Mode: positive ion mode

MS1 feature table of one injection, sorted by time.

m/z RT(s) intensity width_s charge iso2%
117.972 1096 9.2e0 6 - -
125.966 1096 9.0e0 4 - -
112.021 1097 1.2e1 7 - -
147.976 1097 1.2e1 5 - -
131.929 1097 1.1e1 8 - -
238.371 1097 8.1e0 5 - -
364.792 1097 1.0e1 4 - -
137.963 1098 7.2e0 7 - -
361.786 1098 9.8e0 6 - -
151.951 1098 7.1e0 4 - -
303.887 1099 2.4e1 5 - -
111.969 1099 4.5e1 9 - -
110.970 1099 9.1e0 5 - -
129.962 1100 7.9e0 5 - -
241.884 1100 2.9e1 7 - -
318.801 1101 1.1e1 4 - -
114.967 1102 3.5e1 8 - -
102.017 1102 1.3e1 5 - -
100.931 1102 1.0e1 4 - -
131.973 1102 1.0e1 6 - -
171.998 1102 8.5e0 4 - -
103.961 1102 8.1e0 3 - -
193.930 1103 1.5e1 5 - -
135.948 1103 1.2e1 3 - -
156.964 1103 9.4e0 7 - -
186.959 1103 4.9e1 19 - -
124.954 1103 6.7e0 5 - -
145.928 1105 4.4e1 9 - -
259.892 1105 1.7e1 4 - -
235.869 1105 1.5e1 8 - -
363.791 1106 1.8e1 4 - -
275.891 1107 1.0e1 6 - -
137.962 1108 9.4e0 8 - -
129.958 1108 8.8e0 4 - -
124.958 1108 7.1e0 6 - -
139.963 1109 4.6e1 7 - -
160.971 1109 1.1e1 4 - -
118.942 1110 5.4e1 4 - -
142.965 1110 5.3e1 4 - -
244.868 1110 7.1e0 4 - -
117.939 1110 3.7e1 13 - -
217.867 1110 1.1e1 4 - -
101.969 1110 6.1e0 6 - -
114.968 1112 2.5e1 8 - -
408.785 1113 2.2e1 9 - -
275.897 1113 9.1e0 6 - -
139.020 1113 7.1e0 5 - -
263.863 1114 2.3e1 6 - -
408.785 1114 2.2e1 9 - -
146.939 1115 2.6e1 5 - -
217.854 1115 8.1e0 4 - -
246.866 1115 4.8e1 10 - -
142.962 1115 4.6e1 7 - -
112.957 1115 1.2e1 8 - -
139.966 1116 4.3e1 5 - -
135.948 1116 2.9e1 15 - -
184.994 1116 9.1e0 5 - -
159.967 1116 2.7e1 2 - -
128.955 1118 4.6e1 4 - -
117.937 1118 4.2e1 16 - -
163.944 1118 1.6e1 5 - -
147.946 1118 7.1e0 5 - -
145.931 1119 4.1e1 6 - -
408.794 1119 2.7e1 6 - -
126.967 1119 6.3e0 4 - -
131.972 1119 7.1e0 6 - -
303.884 1120 1.3e1 4 - -
137.959 1120 7.5e0 9 - -
145.933 1121 4.3e1 8 - -
154.969 1121 1.7e1 3 - -
258.887 1121 3.8e1 16 - -
159.966 1121 2.3e1 3 - -
130.008 1121 7.1e0 6 - -
100.932 1122 2.5e1 15 - -
128.952 1123 4.7e1 14 - -
263.867 1123 1.9e1 6 - -
235.869 1123 1.5e1 9 - -
116.948 1123 8.1e0 13 - -
111.028 1123 9.8e0 5 - -
259.891 1123 8.7e0 2 - -
135.945 1124 2.9e1 12 - -
101.969 1124 1.0e1 2 - -
107.951 1125 2.5e1 9 1 -
261.866 1127 9.1e0 6 - -
100.935 1129 2.7e1 5 - -
159.967 1129 1.5e1 4 - -
108.964 1129 7.1e0 3 - -
263.870 1130 1.6e1 5 - -
140.997 1131 8.1e0 7 - -
130.969 1132 4.2e1 3 1 -
146.936 1133 2.6e1 6 - -
159.973 1133 1.6e1 5 - -
163.943 1133 1.4e1 7 - -
128.956 1134 4.7e1 4 - -
139.022 1136 1.0e1 3 - -
130.967 1138 4.1e1 7 - -
135.949 1138 3.8e1 9 - -
157.999 1138 8.1e0 2 - -
186.954 1139 2.5e1 8 - -
159.967 1139 1.3e1 6 - -
